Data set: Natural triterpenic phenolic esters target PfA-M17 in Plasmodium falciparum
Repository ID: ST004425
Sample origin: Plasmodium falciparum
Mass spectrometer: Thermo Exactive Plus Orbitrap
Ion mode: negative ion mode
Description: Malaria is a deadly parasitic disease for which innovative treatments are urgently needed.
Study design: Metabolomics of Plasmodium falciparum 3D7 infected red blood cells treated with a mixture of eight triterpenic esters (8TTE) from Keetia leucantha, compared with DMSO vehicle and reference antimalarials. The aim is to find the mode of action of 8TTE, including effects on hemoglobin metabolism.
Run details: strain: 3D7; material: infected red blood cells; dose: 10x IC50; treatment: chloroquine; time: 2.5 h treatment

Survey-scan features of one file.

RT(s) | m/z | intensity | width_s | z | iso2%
1145 | 330.183 | 5.7e5 | 5 | - | -
1145 | 625.367 | 5.3e5 | 5 | - | -
1145 | 314.187 | 5.0e5 | 12 | - | -
1145 | 550.384 | 4.6e5 | 8 | - | -
1145 | 579.508 | 4.5e5 | 3 | - | -
1145 | 521.394 | 4.5e5 | 3 | - | -
1145 | 402.340 | 3.7e5 | 8 | - | -
1145 | 385.305 | 2.8e6 | 6 | 1 | -
1145 | 339.227 | 2.7e6 | 6 | 1 | -
1145 | 485.357 | 9.6e5 | 5 | - | -
1145 | 611.388 | 9.0e5 | 7 | - | -
1145 | 408.310 | 9.0e5 | 5 | - | -
1145 | 315.179 | 8.0e5 | 6 | - | -
1145 | 493.363 | 7.3e5 | 6 | - | -
1145 | 665.435 | 7.2e5 | 5 | - | -
1145 | 384.310 | 6.4e5 | 6 | - | -
1145 | 495.378 | 5.5e5 | 5 | - | -
1145 | 568.394 | 5.0e5 | 16 | - | -
1145 | 650.508 | 4.3e5 | 9 | - | -
1145 | 418.204 | 3.9e5 | 15 | - | -
1145 | 334.178 | 3.6e5 | 4 | - | -
1145 | 596.461 | 3.3e5 | 4 | - | -
1145 | 652.414 | 3.2e5 | 3 | - | -
1145 | 440.300 | 3.1e5 | 11 | - | -
1146 | 412.268 | 2.8e6 | 6 | 1 | -
1146 | 399.248 | 1.5e6 | 7 | 1 | -
1146 | 537.389 | 1.4e6 | 6 | 1 | -
1146 | 471.342 | 1.3e6 | 5 | 1 | -
1146 | 509.393 | 1.3e6 | 4 | 1 | -
1146 | 605.415 | 8.3e5 | 5 | - | -
1146 | 582.482 | 6.2e5 | 5 | - | -
1146 | 302.188 | 3.7e5 | 4 | - | -
1146 | 596.498 | 3.6e5 | 2 | - | -
1147 | 577.419 | 1.2e6 | 4 | - | -
1147 | 523.373 | 1.1e6 | 17 | 1 | -
1147 | 523.409 | 6.9e5 | 4 | - | -
1147 | 394.221 | 6.2e5 | 10 | - | -
1147 | 312.189 | 4.5e5 | 4 | - | -
1147 | 467.347 | 4.3e5 | 13 | - | -
1147 | 559.394 | 2.2e6 | 4 | 1 | -
1147 | 629.399 | 1.7e6 | 5 | 1 | -
1147 | 627.419 | 1.6e6 | 4 | 1 | -
1147 | 551.404 | 1.2e6 | 4 | 1 | -
1147 | 276.159 | 1.1e6 | 5 | - | -
1147 | 372.218 | 9.6e5 | 6 | - | -
1147 | 538.384 | 6.4e5 | 8 | - | -
1147 | 385.233 | 5.2e5 | 29 | - | -
1147 | 422.289 | 4.6e5 | 7 | - | -
1147 | 599.425 | 4.5e5 | 11 | - | -
1147 | 369.245 | 3.5e5 | 4 | - | -
1147 | 484.373 | 3.4e5 | 7 | - | -
1147 | 512.404 | 3.2e5 | 2 | - | -
1148 | 288.217 | 3.5e6 | 4 | 1 | -
1148 | 367.295 | 2.8e6 | 19 | 1 | -
1148 | 573.409 | 1.6e6 | 4 | 1 | -
1148 | 314.232 | 1.6e6 | 17 | 1 | -
1148 | 352.188 | 1.5e6 | 5 | - | -
1148 | 591.399 | 1.0e6 | 6 | - | -
1148 | 542.415 | 9.5e5 | 4 | - | -
1148 | 513.352 | 8.3e5 | 5 | - | -
1148 | 458.310 | 7.7e5 | 5 | - | -
1148 | 556.430 | 7.3e5 | 4 | - | -
1148 | 571.394 | 7.2e5 | 6 | - | -
1148 | 621.409 | 5.7e5 | 6 | - | -
1148 | 636.419 | 4.9e5 | 12 | - | -
1148 | 354.185 | 4.9e5 | 4 | - | -
1148 | 670.462 | 4.6e5 | 4 | - | -
1148 | 650.434 | 4.5e5 | 11 | - | -
1148 | 362.217 | 4.2e5 | 6 | - | -
1148 | 624.492 | 4.2e5 | 4 | - | -
1148 | 487.373 | 4.0e5 | 6 | - | -
1148 | 322.274 | 4.0e5 | 5 | - | -
1148 | 348.237 | 3.9e5 | 4 | - | -
1148 | 353.207 | 3.9e5 | 8 | - | -
1148 | 539.404 | 3.8e5 | 9 | - | -
1148 | 267.170 | 3.7e5 | 5 | - | -
1148 | 320.185 | 3.2e5 | 29 | - | -
1148 | 601.404 | 3.0e6 | 3 | 1 | -
1148 | 380.242 | 2.6e6 | 6 | 1 | -
1148 | 375.248 | 2.4e6 | 8 | 1 | -
1148 | 543.363 | 1.7e6 | 7 | 1 | -
1148 | 285.217 | 1.6e6 | 29 | - | -
1148 | 584.425 | 1.6e6 | 4 | 1 | -
1148 | 279.206 | 1.4e6 | 7 | - | -
1148 | 563.404 | 1.4e6 | 5 | 1 | -
1148 | 251.175 | 1.1e6 | 5 | - | -
1148 | 293.175 | 8.3e5 | 5 | - | -
1148 | 298.191 | 7.4e5 | 6 | - | -
1148 | 265.143 | 7.2e5 | 4 | - | -
1148 | 540.399 | 6.7e5 | 10 | - | -
1148 | 346.202 | 6.2e5 | 4 | - | -
1148 | 404.263 | 6.1e5 | 4 | - | -
1148 | 303.227 | 6.1e5 | 4 | - | -
1148 | 623.388 | 5.7e5 | 10 | - | -
1148 | 302.232 | 4.7e5 | 6 | - | -
1148 | 566.387 | 4.4e5 | 6 | - | -
1148 | 600.419 | 4.1e5 | 3 | - | -
1148 | 598.403 | 3.6e5 | 4 | - | -
1148 | 381.310 | 3.6e5 | 6 | - | -
1148 | 568.403 | 3.5e5 | 4 | - | -
